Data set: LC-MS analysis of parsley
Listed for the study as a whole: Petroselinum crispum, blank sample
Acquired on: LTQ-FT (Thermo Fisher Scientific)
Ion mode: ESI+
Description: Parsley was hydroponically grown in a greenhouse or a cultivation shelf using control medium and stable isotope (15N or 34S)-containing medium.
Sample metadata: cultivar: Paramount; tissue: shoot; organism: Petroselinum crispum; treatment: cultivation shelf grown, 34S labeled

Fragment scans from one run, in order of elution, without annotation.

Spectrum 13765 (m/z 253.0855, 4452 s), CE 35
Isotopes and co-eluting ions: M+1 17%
128.9822 | 0.09
150.9596 | 1.00
152.0201 | 0.09
197.1330 | 0.07
225.0721 | 0.08
238.0527 | 0.15
239.1480 | 0.04

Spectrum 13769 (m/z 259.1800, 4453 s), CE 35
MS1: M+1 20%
144.0371 | 1.00
160.9859 | 0.63
242.2101 | 0.36

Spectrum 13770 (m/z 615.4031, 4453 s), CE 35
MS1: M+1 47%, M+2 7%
203.0191 | 0.05
209.0421 | 0.04
221.1293 | 0.13
247.1636 | 0.05
389.4152 | 0.07
429.2205 | 0.07
505.3742 | 0.15
509.4557 | 0.08
523.5071 | 1.00
557.5633 | 0.12
579.3550 | 0.14
596.7636 | 0.10
597.4799 | 0.68

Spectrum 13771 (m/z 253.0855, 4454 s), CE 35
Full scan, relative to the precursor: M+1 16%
129.0536 | 0.12
151.0722 | 1.00
152.0370 | 0.18
184.8939 | 0.04
197.1564 | 0.06
225.1231 | 0.12
238.0880 | 0.19
239.1209 | 0.05

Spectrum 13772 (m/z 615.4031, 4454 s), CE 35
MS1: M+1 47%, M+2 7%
203.0555 | 0.04
221.1294 | 0.16
287.2668 | 0.07
389.2770 | 0.07
411.3135 | 0.04
505.3715 | 0.08
509.4597 | 0.05
523.3958 | 1.00
524.4988 | 0.30
557.4959 | 0.07
579.5518 | 0.07
580.5045 | 0.05
597.4616 | 0.70
598.4664 | 0.34

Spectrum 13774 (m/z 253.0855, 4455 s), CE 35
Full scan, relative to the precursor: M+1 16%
128.9852 | 0.11
150.9666 | 1.00
151.9466 | 0.09
197.0666 | 0.05
225.2269 | 0.14
235.1523 | 0.06
238.1915 | 0.11

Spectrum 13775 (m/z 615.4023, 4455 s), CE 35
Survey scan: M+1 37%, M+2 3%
207.1791 | 0.05
208.8927 | 0.05
221.1901 | 0.11
287.2919 | 0.08
389.2676 | 0.05
429.2675 | 0.06
505.3658 | 0.10
509.4528 | 0.08
523.5220 | 1.00
541.4650 | 0.06
557.4594 | 0.08
579.4594 | 0.10
596.5895 | 0.06
597.4489 | 0.55

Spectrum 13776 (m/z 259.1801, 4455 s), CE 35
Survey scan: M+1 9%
143.9942 | 1.00
160.9906 | 0.63
203.1104 | 0.04
242.2307 | 0.37

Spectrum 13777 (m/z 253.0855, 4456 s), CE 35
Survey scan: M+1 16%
128.9509 | 0.02
150.9715 | 0.16
152.0554 | 0.02
197.1996 | 0.01
225.1710 | 0.01
238.1567 | 0.03
253.0828 | 1.00

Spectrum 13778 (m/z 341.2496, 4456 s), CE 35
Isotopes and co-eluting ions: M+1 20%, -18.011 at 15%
323.2392 | 1.00

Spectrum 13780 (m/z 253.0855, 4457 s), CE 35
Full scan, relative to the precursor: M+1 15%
129.1061 | 0.07
151.0079 | 1.00
166.9814 | 0.05
225.0639 | 0.10
234.9995 | 0.06
237.9401 | 0.18

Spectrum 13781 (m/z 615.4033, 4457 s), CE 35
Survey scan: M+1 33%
221.1993 | 0.13
287.2295 | 0.06
389.3700 | 0.08
407.2016 | 0.05
417.3482 | 0.04
505.4871 | 0.14
509.2990 | 0.07
523.4421 | 1.00
557.5346 | 0.10
579.4792 | 0.14
597.5427 | 0.65

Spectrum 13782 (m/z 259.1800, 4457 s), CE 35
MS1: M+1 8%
144.0158 | 1.00
161.0651 | 0.60
203.0713 | 0.05
242.1547 | 0.37

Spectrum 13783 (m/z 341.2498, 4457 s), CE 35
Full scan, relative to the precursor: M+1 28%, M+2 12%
120.9640 | 0.04
323.2403 | 1.00

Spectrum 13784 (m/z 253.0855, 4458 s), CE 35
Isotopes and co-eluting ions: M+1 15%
128.9398 | 0.11
150.9686 | 1.00
152.0312 | 0.18
197.1708 | 0.05
224.9758 | 0.11
226.1224 | 0.05
238.1067 | 0.14
239.1926 | 0.07

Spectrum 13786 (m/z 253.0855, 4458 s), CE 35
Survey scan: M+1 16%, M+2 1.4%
129.0004 | 0.10
151.0365 | 1.00
152.0974 | 0.06
185.0602 | 0.05
197.0987 | 0.05
225.0701 | 0.08
235.1990 | 0.08
238.0436 | 0.20
239.0902 | 0.04

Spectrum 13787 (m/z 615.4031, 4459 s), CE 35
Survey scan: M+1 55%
221.1400 | 0.14
235.1988 | 0.04
389.4368 | 0.09
417.4561 | 0.04
429.4908 | 0.05
505.4109 | 0.12
509.3190 | 0.07
523.4905 | 1.00
541.4931 | 0.09
557.4594 | 0.08
579.5903 | 0.09
596.8464 | 0.07
597.4941 | 0.67

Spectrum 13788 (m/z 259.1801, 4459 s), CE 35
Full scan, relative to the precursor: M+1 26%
144.0225 | 1.00
161.0105 | 0.61
203.0965 | 0.06
241.1422 | 0.04
242.1674 | 0.37

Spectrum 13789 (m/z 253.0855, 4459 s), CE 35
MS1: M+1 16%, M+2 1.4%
129.0179 | 0.08
151.0292 | 1.00
152.0360 | 0.13
166.9136 | 0.10
185.0925 | 0.05
225.1054 | 0.13
236.2112 | 0.05
238.1047 | 0.21
239.1362 | 0.09

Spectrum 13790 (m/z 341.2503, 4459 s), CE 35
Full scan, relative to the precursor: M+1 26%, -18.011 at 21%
120.9953 | 0.04
135.0565 | 0.04
247.2347 | 0.06
323.2574 | 1.00

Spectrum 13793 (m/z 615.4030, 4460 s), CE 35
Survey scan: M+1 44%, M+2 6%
221.0991 | 0.12
247.1445 | 0.04
389.3568 | 0.05
429.4170 | 0.05
505.4077 | 0.08
509.3591 | 0.05
523.4193 | 1.00
579.4564 | 0.11
596.7681 | 0.13
597.5175 | 0.56

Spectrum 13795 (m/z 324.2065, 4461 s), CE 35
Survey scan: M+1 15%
268.1292 | 1.00

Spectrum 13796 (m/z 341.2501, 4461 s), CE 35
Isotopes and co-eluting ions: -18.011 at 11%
135.1213 | 0.04
247.2786 | 0.05
323.2410 | 1.00

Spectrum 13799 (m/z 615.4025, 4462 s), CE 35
221.0750 | 0.15
287.1656 | 0.04
389.3501 | 0.10
505.4252 | 0.09
523.4493 | 1.00
555.5527 | 0.04
557.4212 | 0.10
579.4175 | 0.14
597.4119 | 0.77

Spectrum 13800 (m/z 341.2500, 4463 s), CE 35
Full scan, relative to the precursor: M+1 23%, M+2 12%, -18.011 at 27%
247.2021 | 0.06
323.2552 | 1.00

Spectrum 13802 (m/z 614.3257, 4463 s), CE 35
349.1652 | 0.24
441.5132 | 0.20
473.3049 | 0.18
482.3305 | 0.25
540.5151 | 0.14
553.5782 | 0.26
563.4034 | 0.20
577.5788 | 0.19
579.3763 | 0.18
581.2180 | 0.57
581.9574 | 0.30
595.3467 | 1.00
596.3662 | 0.90
598.7119 | 0.18

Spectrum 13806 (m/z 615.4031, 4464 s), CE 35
221.1749 | 0.11
287.2708 | 0.05
347.4205 | 0.05
349.3061 | 0.04
363.3962 | 0.05
389.2368 | 0.08
417.3460 | 0.08
505.3482 | 0.09
509.2984 | 0.07
523.3820 | 1.00
541.3911 | 0.06
557.4205 | 0.11
579.4602 | 0.18
597.4337 | 0.89

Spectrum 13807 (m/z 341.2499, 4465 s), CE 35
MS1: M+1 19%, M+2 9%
135.1186 | 0.04
323.2313 | 1.00

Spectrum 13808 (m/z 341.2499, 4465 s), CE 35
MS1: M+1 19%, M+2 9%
325.2051 | 1.00

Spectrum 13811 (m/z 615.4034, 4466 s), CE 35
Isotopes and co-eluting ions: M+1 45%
203.1467 | 0.04
209.1435 | 0.04
221.1049 | 0.12
277.2733 | 0.05
287.1793 | 0.07
373.2064 | 0.04
389.3190 | 0.08
427.2815 | 0.05
505.4601 | 0.10
509.5182 | 0.09
523.4518 | 1.00
557.3472 | 0.06
579.5363 | 0.09
597.4421 | 0.73

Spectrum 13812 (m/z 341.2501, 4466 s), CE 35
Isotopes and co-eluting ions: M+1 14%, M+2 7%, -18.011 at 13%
247.2239 | 0.04
323.2562 | 1.00

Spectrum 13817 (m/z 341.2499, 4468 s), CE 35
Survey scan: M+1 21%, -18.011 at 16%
135.0049 | 0.05
323.2441 | 1.00

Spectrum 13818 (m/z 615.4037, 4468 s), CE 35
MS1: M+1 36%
211.1022 | 0.07
221.0635 | 0.12
287.3117 | 0.05
289.1603 | 0.05
377.1635 | 0.05
457.5355 | 0.05
505.3760 | 0.08
509.4479 | 0.10
522.8811 | 0.12
523.5339 | 1.00
557.5377 | 0.06
579.4340 | 0.09
583.4276 | 0.05
597.3993 | 0.73

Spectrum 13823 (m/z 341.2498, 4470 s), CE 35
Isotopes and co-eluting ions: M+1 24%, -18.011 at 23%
247.2867 | 0.05
323.2660 | 1.00

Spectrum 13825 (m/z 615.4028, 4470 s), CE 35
209.2197 | 0.06
247.2079 | 0.05
363.3559 | 0.09
364.3916 | 0.07
389.1996 | 0.06
505.2573 | 0.07
509.4160 | 0.08
523.4173 | 1.00
557.4311 | 0.05
579.3834 | 0.15
597.4302 | 0.64

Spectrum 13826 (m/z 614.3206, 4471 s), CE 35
202.0302 | 0.24
295.0153 | 0.34
307.2947 | 0.28
381.2476 | 0.30
485.9387 | 0.32
521.5655 | 0.27
536.8005 | 0.24
567.7072 | 0.34
568.5306 | 0.56
578.3228 | 0.26
582.4781 | 0.32
595.6307 | 1.00
596.4411 | 0.86
597.0947 | 0.55

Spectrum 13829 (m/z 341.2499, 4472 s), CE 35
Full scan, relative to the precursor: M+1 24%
135.0698 | 0.04
323.2382 | 1.00

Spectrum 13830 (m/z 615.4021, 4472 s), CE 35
197.2118 | 0.05
221.1374 | 0.17
269.2642 | 0.05
279.2108 | 0.05
347.3665 | 0.07
363.3837 | 0.08
387.2526 | 0.06
457.3231 | 0.06
505.5808 | 0.08
509.4460 | 0.06
523.4306 | 1.00
541.5455 | 0.05
579.5766 | 0.14
597.4067 | 0.96

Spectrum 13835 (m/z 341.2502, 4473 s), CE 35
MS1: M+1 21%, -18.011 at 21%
135.0742 | 0.05
247.2776 | 0.06
323.2883 | 1.00

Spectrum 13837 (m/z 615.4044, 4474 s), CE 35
221.1415 | 0.11
263.2146 | 0.04
287.2863 | 0.05
325.3442 | 0.05
345.3753 | 0.04
353.3917 | 0.04
363.3275 | 0.04
389.3164 | 0.11
505.5709 | 0.09
509.4785 | 0.05
523.4810 | 1.00
541.5577 | 0.09
579.4330 | 0.12
597.4230 | 0.67

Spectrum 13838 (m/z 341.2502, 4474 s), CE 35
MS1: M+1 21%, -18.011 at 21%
325.1771 | 1.00

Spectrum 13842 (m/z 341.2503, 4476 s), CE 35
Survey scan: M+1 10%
135.1476 | 0.04
247.2821 | 0.06
323.3299 | 1.00

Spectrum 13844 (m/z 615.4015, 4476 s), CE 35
221.1693 | 0.10
261.3216 | 0.07
389.2973 | 0.10
407.3312 | 0.06
429.4065 | 0.06
457.4077 | 0.05
509.4526 | 0.09
523.4657 | 1.00
541.5046 | 0.07
557.6474 | 0.09
561.5251 | 0.06
579.2581 | 0.11
596.6389 | 0.13
597.5392 | 0.66

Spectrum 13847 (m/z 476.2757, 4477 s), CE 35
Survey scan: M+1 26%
261.1895 | 0.05
335.2704 | 0.81
415.2427 | 0.10
458.3051 | 1.00

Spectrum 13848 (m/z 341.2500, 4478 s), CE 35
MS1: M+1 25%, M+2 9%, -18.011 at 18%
135.0485 | 0.05
247.2807 | 0.04
323.2498 | 1.00

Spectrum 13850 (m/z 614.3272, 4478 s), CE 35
308.3474 | 0.17
465.4023 | 0.12
470.9561 | 0.15
509.1342 | 0.14
521.1153 | 0.16
553.6749 | 0.11
556.3265 | 0.23
577.6833 | 0.17
578.7748 | 0.19
581.1307 | 0.14
582.3754 | 0.36
595.6971 | 1.00
596.4879 | 0.46
597.5628 | 0.18

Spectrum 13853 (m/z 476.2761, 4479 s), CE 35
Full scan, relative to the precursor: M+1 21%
261.1468 | 0.07
335.2863 | 0.75
415.2781 | 0.09
458.2466 | 1.00

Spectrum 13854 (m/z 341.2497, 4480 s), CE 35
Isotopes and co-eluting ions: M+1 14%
247.1718 | 0.06
323.2105 | 1.00

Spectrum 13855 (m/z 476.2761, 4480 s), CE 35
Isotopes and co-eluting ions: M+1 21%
243.2784 | 0.06
261.2660 | 0.05
262.2511 | 0.04
335.3026 | 0.58
336.3803 | 0.65
415.2613 | 0.09
416.3368 | 0.09
458.2968 | 0.81
459.2363 | 1.00

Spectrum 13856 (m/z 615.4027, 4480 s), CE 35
221.0883 | 0.12
247.0595 | 0.05
289.1225 | 0.05
333.2618 | 0.04
389.3755 | 0.09
417.3354 | 0.08
505.4086 | 0.13
509.3306 | 0.07
523.3873 | 1.00
557.5837 | 0.08
579.4614 | 0.07
596.7165 | 0.10
597.6017 | 0.53

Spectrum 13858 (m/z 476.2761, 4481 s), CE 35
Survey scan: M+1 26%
261.2915 | 0.05
335.2906 | 0.70
415.1893 | 0.08
458.2606 | 1.00

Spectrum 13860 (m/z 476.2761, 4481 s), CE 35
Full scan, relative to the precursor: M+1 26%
261.1704 | 0.05
335.2775 | 0.81
336.3586 | 0.41
415.2120 | 0.09
416.3053 | 0.06
458.2789 | 1.00
459.2799 | 0.74

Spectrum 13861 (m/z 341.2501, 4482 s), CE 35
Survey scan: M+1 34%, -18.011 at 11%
121.0632 | 0.05
135.1056 | 0.04
247.2877 | 0.07
323.2596 | 1.00

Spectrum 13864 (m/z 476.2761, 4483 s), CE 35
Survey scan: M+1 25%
261.2497 | 0.05
335.2958 | 0.71
415.2205 | 0.09
458.2523 | 1.00

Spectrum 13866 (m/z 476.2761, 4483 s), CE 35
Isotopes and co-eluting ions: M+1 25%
261.2165 | 0.07
335.2836 | 0.82
336.3132 | 0.63
415.2719 | 0.11
416.2818 | 0.07
458.2434 | 1.00
459.3543 | 0.92

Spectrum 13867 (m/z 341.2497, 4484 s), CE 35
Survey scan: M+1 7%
135.0724 | 0.05
247.3105 | 0.05
323.2637 | 1.00

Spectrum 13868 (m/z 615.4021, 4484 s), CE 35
221.1471 | 0.16
261.2144 | 0.07
287.2927 | 0.06
377.3320 | 0.08
389.3154 | 0.10
439.4244 | 0.08
505.3397 | 0.09
509.4093 | 0.08
523.5045 | 1.00
541.1291 | 0.08
578.7722 | 0.07
579.5384 | 0.17
596.7418 | 0.13
597.4265 | 0.80

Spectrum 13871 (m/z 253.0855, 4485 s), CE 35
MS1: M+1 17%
129.0202 | 0.13
151.0712 | 1.00
152.0969 | 0.04
167.0887 | 0.06
179.1672 | 0.04
196.9124 | 0.07
225.1686 | 0.09
235.0745 | 0.13
238.2315 | 0.13

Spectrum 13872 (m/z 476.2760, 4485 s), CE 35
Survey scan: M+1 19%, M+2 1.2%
261.2580 | 0.05
335.2798 | 0.85
336.3165 | 0.51
415.2121 | 0.12
416.3168 | 0.06
458.2764 | 1.00
459.2408 | 0.72

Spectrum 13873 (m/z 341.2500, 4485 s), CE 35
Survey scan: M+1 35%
134.9875 | 0.04
323.2295 | 1.00

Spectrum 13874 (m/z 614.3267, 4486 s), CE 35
351.3009 | 0.16
355.4054 | 0.21
415.1453 | 0.17
467.3364 | 0.21
478.7241 | 0.16
515.8654 | 0.19
521.0095 | 0.20
553.2588 | 0.33
555.1785 | 0.23
581.6296 | 0.42
582.4650 | 0.29
595.4227 | 0.48
596.4667 | 1.00
604.8102 | 0.20

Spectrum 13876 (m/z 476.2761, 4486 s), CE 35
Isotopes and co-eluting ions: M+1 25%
335.2927 | 0.68
415.3153 | 0.08
458.2668 | 1.00

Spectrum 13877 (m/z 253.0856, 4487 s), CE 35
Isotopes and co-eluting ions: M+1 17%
128.9625 | 0.19
150.9547 | 1.00
152.0868 | 0.06
167.0911 | 0.05
185.1380 | 0.05
195.1349 | 0.05
225.1833 | 0.14
235.2136 | 0.12
238.0245 | 0.19

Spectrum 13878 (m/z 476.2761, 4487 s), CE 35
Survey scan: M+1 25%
261.2756 | 0.06
335.2728 | 0.88
336.2826 | 0.59
415.2095 | 0.10
416.2696 | 0.08
458.2745 | 1.00
459.3362 | 0.84

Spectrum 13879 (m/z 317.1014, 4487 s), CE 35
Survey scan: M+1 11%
231.0241 | 0.09
232.2662 | 0.13
233.0290 | 1.00

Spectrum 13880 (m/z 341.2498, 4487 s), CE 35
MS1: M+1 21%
135.0615 | 0.04
247.2759 | 0.04
323.2469 | 1.00

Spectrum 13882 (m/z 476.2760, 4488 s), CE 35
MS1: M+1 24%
261.1989 | 0.06
335.2973 | 0.78
415.2751 | 0.12
458.2974 | 1.00

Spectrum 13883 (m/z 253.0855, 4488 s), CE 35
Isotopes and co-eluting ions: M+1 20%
129.0295 | 0.11
151.0432 | 1.00
151.9326 | 0.05
197.1308 | 0.04
225.1514 | 0.11
226.1787 | 0.04
235.1137 | 0.09
238.0291 | 0.15

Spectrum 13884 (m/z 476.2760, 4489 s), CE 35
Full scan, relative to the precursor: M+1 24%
261.1986 | 0.05
335.2852 | 0.84
336.3104 | 0.41
415.2777 | 0.11
416.3070 | 0.09
458.2092 | 1.00
459.3274 | 0.74

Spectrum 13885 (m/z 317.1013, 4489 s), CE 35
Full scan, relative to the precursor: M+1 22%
231.0730 | 0.09
232.2718 | 0.11
233.0343 | 1.00

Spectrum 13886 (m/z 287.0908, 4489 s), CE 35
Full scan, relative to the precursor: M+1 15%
202.9789 | 1.00

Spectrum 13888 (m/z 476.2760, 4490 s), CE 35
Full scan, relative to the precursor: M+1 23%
261.2689 | 0.05
335.2856 | 0.80
415.2131 | 0.08
458.2502 | 1.00

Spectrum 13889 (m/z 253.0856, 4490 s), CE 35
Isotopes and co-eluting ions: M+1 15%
129.0457 | 0.11
151.0266 | 1.00
152.0812 | 0.06
167.0375 | 0.04
185.0447 | 0.07
197.1848 | 0.08
207.2281 | 0.04
225.0792 | 0.13
235.2011 | 0.08
238.1616 | 0.20
253.0858 | 0.52

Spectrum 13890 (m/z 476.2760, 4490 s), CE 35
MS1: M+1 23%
261.2533 | 0.05
335.3046 | 0.90
336.3083 | 0.30
415.2493 | 0.10
458.2792 | 1.00
459.2293 | 0.51

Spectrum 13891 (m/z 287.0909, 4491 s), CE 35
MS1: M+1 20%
202.9995 | 1.00

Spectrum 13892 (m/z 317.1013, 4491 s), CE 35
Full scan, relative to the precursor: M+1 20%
231.0769 | 0.10
232.0033 | 0.07
233.0375 | 1.00

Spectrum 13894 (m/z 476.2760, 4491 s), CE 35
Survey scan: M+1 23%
335.3609 | 0.70
415.2929 | 0.08
458.2531 | 1.00

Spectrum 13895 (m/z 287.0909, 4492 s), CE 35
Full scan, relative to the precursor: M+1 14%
203.0028 | 1.00

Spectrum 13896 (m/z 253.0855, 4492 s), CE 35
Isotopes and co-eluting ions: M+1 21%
129.0082 | 0.12
151.0171 | 1.00
152.1187 | 0.05
179.1439 | 0.05
197.1380 | 0.09
225.0694 | 0.13
235.2476 | 0.18
238.0636 | 0.20

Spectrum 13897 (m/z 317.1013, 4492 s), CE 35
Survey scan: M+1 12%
231.0531 | 0.09
232.2061 | 0.11
233.0509 | 1.00

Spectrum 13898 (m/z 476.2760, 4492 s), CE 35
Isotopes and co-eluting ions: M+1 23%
261.2582 | 0.06
335.2880 | 0.77
336.3981 | 0.39
415.2955 | 0.10
416.3297 | 0.05
458.2833 | 1.00
459.2670 | 0.51

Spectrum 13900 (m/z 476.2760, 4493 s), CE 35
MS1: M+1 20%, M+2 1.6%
261.2757 | 0.04
335.3916 | 0.63
415.3439 | 0.07
458.3092 | 1.00

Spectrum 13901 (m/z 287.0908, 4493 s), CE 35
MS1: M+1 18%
203.0074 | 1.00

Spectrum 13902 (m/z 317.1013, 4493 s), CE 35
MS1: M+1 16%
231.0556 | 0.10
232.2327 | 0.11
233.0422 | 1.00

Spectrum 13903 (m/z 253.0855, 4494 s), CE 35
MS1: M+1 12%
129.0172 | 0.18
151.0216 | 1.00
152.0595 | 0.11
167.0351 | 0.05
179.0731 | 0.08
185.0805 | 0.06
197.1892 | 0.06
225.1212 | 0.14
235.1802 | 0.16
238.1182 | 0.25
239.1777 | 0.05

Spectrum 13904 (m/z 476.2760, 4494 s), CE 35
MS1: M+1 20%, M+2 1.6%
261.1933 | 0.05
335.2870 | 0.81
336.3173 | 0.41
415.3541 | 0.11
416.2769 | 0.06
458.2720 | 1.00
459.2419 | 0.71

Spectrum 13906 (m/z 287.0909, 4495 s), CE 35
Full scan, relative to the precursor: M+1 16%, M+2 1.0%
202.9936 | 1.00

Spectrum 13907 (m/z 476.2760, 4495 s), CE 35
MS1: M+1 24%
261.1926 | 0.06
335.2742 | 0.76
415.1914 | 0.09
458.2289 | 1.00

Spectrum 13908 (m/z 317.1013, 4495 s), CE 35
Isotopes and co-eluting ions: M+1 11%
231.0168 | 0.10
232.1106 | 0.09
233.0336 | 1.00

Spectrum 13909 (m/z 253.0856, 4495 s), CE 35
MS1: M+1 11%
129.0482 | 0.12
150.9987 | 1.00
151.9555 | 0.07
211.0330 | 0.05
225.1304 | 0.11
235.2760 | 0.10
238.1396 | 0.18

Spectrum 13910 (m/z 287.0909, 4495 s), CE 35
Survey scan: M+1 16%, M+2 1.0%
203.0160 | 1.00
203.9888 | 0.18
